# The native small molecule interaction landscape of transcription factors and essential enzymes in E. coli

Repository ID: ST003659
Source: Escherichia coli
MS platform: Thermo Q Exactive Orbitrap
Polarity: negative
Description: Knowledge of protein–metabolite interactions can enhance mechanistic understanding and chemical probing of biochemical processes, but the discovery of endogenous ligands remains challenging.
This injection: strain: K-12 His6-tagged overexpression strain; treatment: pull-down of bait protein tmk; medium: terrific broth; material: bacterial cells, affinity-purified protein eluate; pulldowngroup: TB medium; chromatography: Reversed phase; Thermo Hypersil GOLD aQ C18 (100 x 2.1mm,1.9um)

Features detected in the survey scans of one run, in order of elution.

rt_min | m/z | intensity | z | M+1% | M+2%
7.96 | 261.189 | 5.4e4 | - | - | -
7.98 | 230.945 | 5.5e4 | - | - | -
8.00 | 200.056 | 7.8e4 | - | - | -
8.00 | 202.071 | 6.9e4 | - | - | -
8.00 | 493.426 | 6.7e4 | - | - | -
8.00 | 293.124 | 6.6e4 | - | - | -
8.00 | 405.213 | 6.0e4 | - | - | -
8.00 | 244.119 | 5.5e4 | - | - | -
8.00 | 311.113 | 5.2e4 | - | - | -
8.00 | 257.066 | 4.6e4 | - | - | -
8.02 | 305.124 | 5.8e4 | - | - | -
8.02 | 285.171 | 5.3e4 | - | - | -
8.02 | 363.202 | 5.0e4 | - | - | -
8.02 | 385.223 | 4.7e4 | - | - | -
8.02 | 387.166 | 4.6e4 | - | - | -
8.02 | 196.884 | 4.5e4 | - | - | -
8.02 | 283.058 | 4.0e4 | - | - | -
8.04 | 165.018 | 1.3e5 | - | - | -
8.04 | 261.134 | 1.1e5 | - | - | -
8.04 | 317.037 | 1.1e5 | - | - | -
8.04 | 389.076 | 1.1e5 | - | - | -
8.04 | 244.997 | 1.0e5 | - | - | -
8.04 | 345.246 | 7.9e4 | - | - | -
8.04 | 210.076 | 7.2e4 | - | - | -
8.04 | 224.027 | 7.2e4 | - | - | -
8.04 | 475.178 | 7.0e4 | - | - | -
8.04 | 162.981 | 7.0e4 | - | - | -
8.04 | 171.084 | 6.1e4 | - | - | -
8.04 | 226.072 | 5.8e4 | - | - | -
8.04 | 313.238 | 5.6e4 | - | - | -
8.04 | 327.108 | 5.5e4 | - | - | -
8.04 | 445.260 | 5.5e4 | - | - | -
8.04 | 361.186 | 5.5e4 | - | - | -
8.04 | 386.262 | 5.4e4 | - | - | -
8.04 | 245.030 | 5.1e4 | - | - | -
8.04 | 216.087 | 5.1e4 | - | - | -
8.04 | 136.039 | 5.0e4 | - | - | -
8.04 | 227.055 | 4.8e4 | - | - | -
8.04 | 319.140 | 4.8e4 | - | - | -
8.04 | 170.995 | 4.7e4 | - | - | -
8.04 | 201.040 | 4.4e4 | - | - | -
8.06 | 172.060 | 4.9e4 | - | - | -
8.12 | 232.924 | 5.3e4 | - | - | -
8.12 | 540.270 | 5.3e4 | - | - | -
8.14 | 191.092 | 7.8e4 | - | - | -
8.14 | 551.467 | 7.5e4 | - | - | -
8.14 | 265.034 | 4.5e4 | - | - | -
8.14 | 747.436 | 3.9e4 | - | - | -
8.20 | 265.262 | 6.4e4 | - | - | -
8.20 | 421.244 | 4.2e4 | - | - | -
8.20 | 339.290 | 4.0e4 | - | - | -
8.22 | 179.070 | 5.2e4 | - | - | -
8.22 | 271.191 | 4.7e4 | - | - | -
8.22 | 200.173 | 4.2e4 | - | - | -
8.24 | 207.138 | 1.2e5 | - | - | -
8.24 | 373.045 | 1.2e5 | - | - | -
8.28 | 355.140 | 4.7e4 | - | - | -
8.30 | 511.257 | 6.4e4 | - | - | -
8.32 | 450.223 | 7.6e4 | - | - | -
8.32 | 341.251 | 7.5e4 | - | - | -
8.32 | 673.443 | 6.1e4 | - | - | -
8.32 | 420.267 | 5.6e4 | - | - | -
8.34 | 332.287 | 1.1e5 | - | - | -
8.34 | 341.288 | 6.7e4 | - | - | -
8.34 | 341.123 | 6.3e4 | - | - | -
8.34 | 283.082 | 6.0e4 | - | - | -
8.34 | 415.197 | 5.2e4 | - | - | -
8.36 | 369.191 | 9.2e4 | - | - | -
8.36 | 141.091 | 8.4e4 | - | - | -
8.36 | 191.107 | 6.7e4 | - | - | -
8.36 | 344.270 | 6.5e4 | - | - | -
8.36 | 397.186 | 5.6e4 | - | - | -
8.36 | 431.228 | 5.2e4 | - | - | -
8.38 | 339.181 | 7.0e4 | - | - | -
8.38 | 265.033 | 6.8e4 | - | - | -
8.38 | 138.055 | 6.2e4 | - | - | -
8.38 | 245.139 | 5.1e4 | - | - | -
8.40 | 353.160 | 7.3e4 | - | - | -
8.42 | 167.033 | 6.1e4 | - | - | -
8.44 | 151.075 | 8.1e4 | - | - | -
8.44 | 211.060 | 6.4e4 | - | - | -
8.46 | 355.340 | 9.4e4 | - | - | -
8.48 | 325.165 | 7.2e4 | - | - | -
8.48 | 174.076 | 6.5e4 | - | - | -
8.50 | 185.100 | 7.7e4 | - | - | -
8.50 | 136.039 | 6.5e4 | - | - | -
8.53 | 226.071 | 8.3e4 | - | - | -
8.53 | 385.223 | 7.4e4 | - | - | -
8.53 | 373.045 | 6.9e4 | - | - | -
8.53 | 138.969 | 6.8e4 | - | - | -
8.57 | 229.144 | 9.6e4 | - | - | -
8.57 | 413.217 | 9.0e4 | - | - | -
8.59 | 178.843 | 1.3e5 | - | - | -
8.59 | 152.985 | 1.1e5 | - | - | -
8.59 | 374.272 | 1.1e5 | - | - | -
8.59 | 359.298 | 1.1e5 | - | - | -
8.59 | 180.841 | 9.9e4 | - | - | -
8.59 | 401.181 | 9.2e4 | - | - | -
8.59 | 189.076 | 9.1e4 | - | - | -
8.59 | 389.182 | 8.6e4 | - | - | -
8.59 | 271.155 | 8.5e4 | - | - | -
8.59 | 173.956 | 8.1e4 | - | - | -
8.61 | 525.219 | 1.2e5 | - | - | -
8.61 | 401.291 | 1.1e5 | - | - | -
8.61 | 401.254 | 1.1e5 | - | - | -
8.61 | 795.569 | 9.1e4 | - | - | -
8.61 | 383.171 | 7.5e4 | - | - | -
8.63 | 746.462 | 1.2e5 | - | - | -
8.63 | 154.050 | 1.1e5 | - | - | -
8.63 | 503.226 | 1.1e5 | - | - | -
8.63 | 168.018 | 1.1e5 | - | - | -
8.63 | 433.298 | 1.0e5 | - | - | -
8.63 | 387.166 | 1.0e5 | - | - | -
8.63 | 477.289 | 9.9e4 | - | - | -
8.63 | 429.212 | 9.8e4 | - | - | -
8.63 | 199.133 | 9.8e4 | - | - | -
8.63 | 415.233 | 9.5e4 | - | - | -
8.63 | 371.207 | 9.1e4 | - | - | -
8.63 | 339.145 | 9.0e4 | - | - | -
8.63 | 243.051 | 9.0e4 | - | - | -
8.63 | 349.186 | 8.7e4 | - | - | -
8.63 | 172.060 | 8.2e4 | - | - | -
8.63 | 325.165 | 8.1e4 | - | - | -
8.63 | 439.246 | 7.9e4 | - | - | -
8.63 | 244.997 | 7.8e4 | - | - | -
8.65 | 421.281 | 1.2e5 | - | - | -
8.65 | 170.995 | 1.1e5 | - | - | -
8.65 | 358.278 | 1.0e5 | - | - | -
8.65 | 138.055 | 7.7e4 | - | - | -
8.73 | 369.192 | 1.0e5 | - | - | -
8.73 | 315.181 | 8.6e4 | - | - | -
8.75 | 283.082 | 8.5e4 | - | - | -
8.75 | 163.075 | 7.9e4 | - | - | -
8.77 | 325.129 | 9.5e4 | - | - | -
8.77 | 274.137 | 8.8e4 | - | - | -
8.79 | 283.191 | 1.0e5 | - | - | -
8.79 | 375.166 | 9.6e4 | - | - | -
8.79 | 172.097 | 8.1e4 | - | - | -
8.81 | 355.140 | 1.3e5 | - | - | -
8.81 | 551.343 | 1.2e5 | - | - | -
8.81 | 195.102 | 1.1e5 | - | - | -
8.81 | 216.095 | 1.1e5 | - | - | -
8.81 | 327.108 | 9.9e4 | - | - | -
8.81 | 268.155 | 9.5e4 | - | - | -
8.81 | 479.287 | 9.3e4 | - | - | -
8.81 | 420.303 | 9.3e4 | - | - | -
8.82 | 445.240 | 1.3e5 | - | - | -
8.82 | 613.289 | 1.1e5 | - | - | -
8.82 | 174.076 | 1.1e5 | - | - | -
8.82 | 357.319 | 1.1e5 | - | - | -
8.82 | 402.006 | 1.1e5 | - | - | -
8.82 | 528.247 | 1.1e5 | - | - | -
8.82 | 395.388 | 1.0e5 | - | - | -
8.82 | 170.045 | 9.6e4 | - | - | -
8.82 | 144.037 | 9.4e4 | - | - | -
8.82 | 158.081 | 9.3e4 | - | - | -
8.82 | 281.103 | 9.1e4 | - | - | -
8.84 | 216.087 | 9.2e4 | - | - | -
8.84 | 189.076 | 9.0e4 | - | - | -
8.86 | 339.290 | 9.3e4 | - | - | -
8.88 | 185.100 | 9.1e4 | - | - | -
8.90 | 229.144 | 1.1e5 | - | - | -
8.94 | 178.993 | 9.4e4 | - | - | -
8.98 | 194.045 | 9.9e4 | - | - | -
8.98 | 136.942 | 8.2e4 | - | - | -
9.00 | 575.248 | 1.2e5 | - | - | -
9.00 | 265.036 | 1.2e5 | - | - | -
9.00 | 122.023 | 1.1e5 | - | - | -
9.00 | 333.155 | 9.2e4 | - | - | -
9.00 | 165.018 | 8.9e4 | - | - | -
9.02 | 151.042 | 1.0e5 | - | - | -
9.04 | 299.186 | 1.3e5 | - | - | -
9.04 | 325.129 | 1.2e5 | - | - | -
9.04 | 451.547 | 1.1e5 | - | - | -
9.04 | 152.985 | 1.0e5 | - | - | -
9.06 | 200.055 | 8.7e4 | - | - | -
9.06 | 131.070 | 8.3e4 | - | - | -
9.06 | 143.047 | 8.0e4 | - | - | -
9.08 | 503.226 | 1.2e5 | - | - | -
9.08 | 528.247 | 1.1e5 | - | - | -
9.08 | 216.087 | 1.0e5 | - | - | -
9.10 | 172.060 | 1.2e5 | - | - | -
9.10 | 246.106 | 1.1e5 | - | - | -
9.10 | 146.024 | 1.0e5 | - | - | -
9.11 | 361.186 | 1.0e5 | - | - | -
9.11 | 399.165 | 8.7e4 | - | - | -
9.11 | 178.993 | 8.3e4 | - | - | -
9.13 | 186.113 | 1.3e5 | - | - | -
9.13 | 153.018 | 1.1e5 | - | - | -
9.13 | 402.006 | 9.9e4 | - | - | -
9.13 | 118.013 | 8.6e4 | - | - | -
9.17 | 185.100 | 1.0e5 | - | - | -
9.17 | 753.546 | 8.7e4 | - | - | -
9.17 | 746.461 | 8.3e4 | - | - | -
9.19 | 154.050 | 1.0e5 | - | - | -
9.19 | 283.082 | 9.0e4 | - | - | -
9.19 | 305.124 | 7.8e4 | - | - | -
9.21 | 361.150 | 9.5e4 | - | - | -
9.25 | 172.097 | 1.1e5 | - | - | -
9.25 | 125.899 | 1.0e5 | - | - | -
9.25 | 243.051 | 1.0e5 | - | - | -
9.25 | 502.231 | 8.9e4 | - | - | -
9.27 | 158.081 | 1.2e5 | - | - | -
9.27 | 170.045 | 1.2e5 | - | - | -
9.29 | 248.079 | 1.1e5 | - | - | -
9.29 | 333.155 | 9.0e4 | - | - | -
9.29 | 151.075 | 8.4e4 | - | - | -
9.29 | 153.018 | 8.2e4 | - | - | -
9.31 | 199.133 | 9.3e4 | - | - | -
9.33 | 216.095 | 1.1e5 | - | - | -
9.35 | 227.055 | 1.2e5 | - | - | -
9.35 | 425.231 | 1.1e5 | - | - | -
9.35 | 325.129 | 1.0e5 | - | - | -
9.37 | 124.998 | 1.2e5 | - | - | -
9.37 | 765.578 | 1.1e5 | - | - | -
9.37 | 821.457 | 1.1e5 | - | - | -
9.37 | 201.040 | 1.1e5 | - | - | -
9.37 | 144.073 | 9.7e4 | - | - | -
9.37 | 143.047 | 9.6e4 | - | - | -
9.40 | 247.118 | 9.9e4 | - | - | -
9.42 | 299.026 | 1.1e5 | - | - | -
9.42 | 195.102 | 9.1e4 | - | - | -
9.44 | 226.071 | 1.2e5 | - | - | -
9.44 | 122.023 | 1.1e5 | - | - | -
9.44 | 244.118 | 1.1e5 | - | - | -
9.44 | 355.140 | 1.1e5 | - | - | -
9.44 | 369.241 | 1.1e5 | - | - | -
9.44 | 183.010 | 1.0e5 | - | - | -
9.44 | 325.165 | 1.0e5 | - | - | -
9.44 | 594.278 | 9.7e4 | - | - | -
9.44 | 246.106 | 9.5e4 | - | - | -
9.44 | 243.051 | 9.1e4 | - | - | -
9.46 | 203.055 | 1.3e5 | - | - | -
9.46 | 134.864 | 9.3e4 | - | - | -
9.46 | 179.070 | 8.7e4 | - | - | -
9.48 | 174.076 | 8.3e4 | - | - | -
9.50 | 149.002 | 1.0e5 | - | - | -
9.54 | 281.103 | 1.1e5 | - | - | -
9.54 | 587.255 | 8.9e4 | - | - | -
9.58 | 451.043 | 1.3e5 | - | - | -
9.58 | 373.150 | 1.2e5 | - | - | -
9.58 | 355.176 | 9.7e4 | - | - | -
9.60 | 477.343 | 1.2e5 | - | - | -
9.60 | 158.081 | 1.2e5 | - | - | -
9.60 | 294.182 | 1.1e5 | - | - | -
9.60 | 172.097 | 1.1e5 | - | - | -
9.60 | 551.343 | 1.0e5 | - | - | -
9.62 | 179.045 | 1.0e5 | - | - | -
9.62 | 339.290 | 9.0e4 | - | - | -
9.67 | 821.457 | 1.2e5 | - | - | -
9.67 | 282.146 | 9.2e4 | - | - | -
9.69 | 724.329 | 1.3e5 | - | - | -
9.71 | 283.082 | 1.1e5 | - | - | -
9.71 | 405.249 | 9.7e4 | - | - | -
9.71 | 130.050 | 9.1e4 | - | - | -
9.75 | 205.046 | 9.4e4 | - | - | -
9.75 | 271.013 | 9.0e4 | - | - | -
9.81 | 353.160 | 8.2e4 | - | - | -
9.83 | 167.037 | 9.5e4 | - | - | -
9.83 | 151.075 | 9.3e4 | - | - | -
9.83 | 529.287 | 8.9e4 | - | - | -
9.85 | 563.343 | 1.1e5 | - | - | -
9.85 | 143.047 | 1.0e5 | - | - | -
9.85 | 355.139 | 1.0e5 | - | - | -
9.85 | 389.181 | 8.9e4 | - | - | -
9.85 | 112.998 | 8.5e4 | - | - | -
9.87 | 613.288 | 1.3e5 | - | - | -
9.87 | 674.348 | 1.2e5 | - | - | -
9.89 | 314.078 | 1.0e5 | - | - | -
9.89 | 417.213 | 9.7e4 | - | - | -
9.93 | 212.092 | 9.1e4 | - | - | -
